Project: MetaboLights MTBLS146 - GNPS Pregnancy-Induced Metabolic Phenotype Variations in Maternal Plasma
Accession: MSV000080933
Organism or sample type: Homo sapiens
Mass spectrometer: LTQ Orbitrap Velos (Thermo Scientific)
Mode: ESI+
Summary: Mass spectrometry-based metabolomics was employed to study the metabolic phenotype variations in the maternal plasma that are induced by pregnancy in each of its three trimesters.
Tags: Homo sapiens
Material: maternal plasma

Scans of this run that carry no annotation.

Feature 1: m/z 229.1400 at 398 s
215.2721/0.02
211.7534/0.04
211.1250/1.00
193.1002/0.12
147.0773/0.44
141.0969/0.04
129.0868/0.37
111.0879/0.07
101.1087/0.03
83.1090/0.05

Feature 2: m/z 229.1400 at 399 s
215.2166/0.02
211.1615/1.00
193.1608/0.11
147.0801/0.43
141.0762/0.04
129.1035/0.37
111.1087/0.07
101.1357/0.03

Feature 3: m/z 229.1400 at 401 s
215.1743/0.03
211.1251/1.00
193.0923/0.13
147.0470/0.47
141.0878/0.04
129.0534/0.36
111.0480/0.07
101.1055/0.03
83.1029/0.05

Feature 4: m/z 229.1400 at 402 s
211.7858/0.03
211.1811/1.00
206.7708/0.03
193.1516/0.12
147.1311/0.45
141.1315/0.04
129.1178/0.37
111.1363/0.07

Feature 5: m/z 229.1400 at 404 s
211.0900/1.00
193.0942/0.13
147.0522/0.44
141.0647/0.05
129.0476/0.39
111.0654/0.08
101.1069/0.02
83.1036/0.05

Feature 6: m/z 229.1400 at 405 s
215.1941/0.03
211.1326/1.00
193.1346/0.12
147.0255/0.44
141.1548/0.04
129.0634/0.34
111.0946/0.07
101.1002/0.03

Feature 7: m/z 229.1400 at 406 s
215.2270/0.02
211.1284/1.00
193.1258/0.11
147.0425/0.38
141.1031/0.05
129.0753/0.36
111.0763/0.06
101.1085/0.03
83.1127/0.04

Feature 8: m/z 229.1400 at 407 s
215.2381/0.03
211.1548/1.00
193.1428/0.15
147.0906/0.46
141.1685/0.05
129.0882/0.42
111.0794/0.08

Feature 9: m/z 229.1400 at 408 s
215.1291/0.04
211.1089/1.00
193.1180/0.09
147.0528/0.43
141.0987/0.04
129.0596/0.37
111.0719/0.07

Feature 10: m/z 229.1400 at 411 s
215.1414/0.03
211.1340/1.00
193.1247/0.11
147.0756/0.46
141.0964/0.05
129.0569/0.35
111.0701/0.07
101.1193/0.03

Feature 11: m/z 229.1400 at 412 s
215.2208/0.04
211.1616/1.00
193.0884/0.12
147.0832/0.42
141.1171/0.05
129.0885/0.38
111.0834/0.07
101.1171/0.03
83.0930/0.04

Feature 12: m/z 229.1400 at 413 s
215.0910/0.03
211.1291/1.00
193.0728/0.13
147.0815/0.47
141.1207/0.04
129.0632/0.37
111.0533/0.06
101.1008/0.03
83.0996/0.05

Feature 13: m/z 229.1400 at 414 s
215.1554/0.03
211.1691/1.00
193.1512/0.12
147.1155/0.41
141.1345/0.05
129.0975/0.36
111.1223/0.06
101.1349/0.03

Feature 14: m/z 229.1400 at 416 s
215.1751/0.03
211.1152/1.00
193.0754/0.13
147.0538/0.45
141.0851/0.04
129.0866/0.36
111.0481/0.07

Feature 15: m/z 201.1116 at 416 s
183.0817/1.00
173.1371/0.02
165.1674/0.02
154.9791/0.03
153.1339/0.02
147.0670/0.07
129.1025/1.00
111.1081/0.28
101.1112/0.04

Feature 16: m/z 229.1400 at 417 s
215.2422/0.04
211.1425/1.00
193.1150/0.11
147.0628/0.43
141.1313/0.04
129.0546/0.35
111.0883/0.06
101.1098/0.02
83.1036/0.04

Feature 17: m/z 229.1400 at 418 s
215.2526/0.04
211.1156/1.00
193.0840/0.12
147.0908/0.40
141.1192/0.05
129.0597/0.36
111.0717/0.06
101.1368/0.03

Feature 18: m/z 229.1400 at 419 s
215.2675/0.03
211.1305/1.00
193.1175/0.12
147.1220/0.44
141.1833/0.04
129.0870/0.39
111.0956/0.07
83.1097/0.04

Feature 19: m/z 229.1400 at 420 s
215.1803/0.02
211.1494/1.00
193.1260/0.11
147.0796/0.46
141.1047/0.05
129.0777/0.33
111.0921/0.08
83.1130/0.05

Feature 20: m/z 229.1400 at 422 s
215.1656/0.03
211.1490/1.00
193.1063/0.11
147.0731/0.47
141.1358/0.06
129.0845/0.41
111.0894/0.08
101.1088/0.03
83.1189/0.05

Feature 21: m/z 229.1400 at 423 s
215.1768/0.03
211.1317/1.00
193.1950/0.12
147.0810/0.43
141.1299/0.05
129.0544/0.38
111.1510/0.05
101.1093/0.03

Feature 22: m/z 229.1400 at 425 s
215.2154/0.03
211.1025/1.00
193.1071/0.11
147.0587/0.45
141.0868/0.04
129.0395/0.36
111.0813/0.06
101.1112/0.02
83.0836/0.05

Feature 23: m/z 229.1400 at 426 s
215.1527/0.03
211.1104/1.00
193.0690/0.12
147.0600/0.46
141.1340/0.04
129.0792/0.38
111.1091/0.08
83.1100/0.05

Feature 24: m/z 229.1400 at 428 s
215.1400/0.04
211.0992/1.00
193.1020/0.13
147.0401/0.41
141.1302/0.04
129.0593/0.36
111.0817/0.07
83.0816/0.04

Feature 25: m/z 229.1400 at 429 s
215.1347/0.04
211.1194/1.00
193.0879/0.11
147.0576/0.47
141.1404/0.05
129.0849/0.37
111.0716/0.08
83.1080/0.04

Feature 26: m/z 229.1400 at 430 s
215.2281/0.03
211.1047/1.00
193.1020/0.12
147.0838/0.43
141.1484/0.05
129.0425/0.38
111.0772/0.08
101.0888/0.03
83.1097/0.05

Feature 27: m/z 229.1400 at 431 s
215.1530/0.03
211.1305/1.00
193.1081/0.12
147.0452/0.46
141.1131/0.05
129.0954/0.38
111.0901/0.07

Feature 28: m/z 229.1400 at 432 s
215.2426/0.04
211.1280/1.00
193.1318/0.12
147.0589/0.40
141.0959/0.04
129.0784/0.39
111.0803/0.06
83.1058/0.04

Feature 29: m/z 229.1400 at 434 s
215.1286/0.03
211.1538/1.00
193.0884/0.14
147.0793/0.44
141.1777/0.05
129.0493/0.40
111.1047/0.07
101.1206/0.02
83.1200/0.04

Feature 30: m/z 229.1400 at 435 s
215.1413/0.04
211.1359/1.00
193.1770/0.12
147.0695/0.41
141.0982/0.04
129.0491/0.34
111.1302/0.06
83.1090/0.05
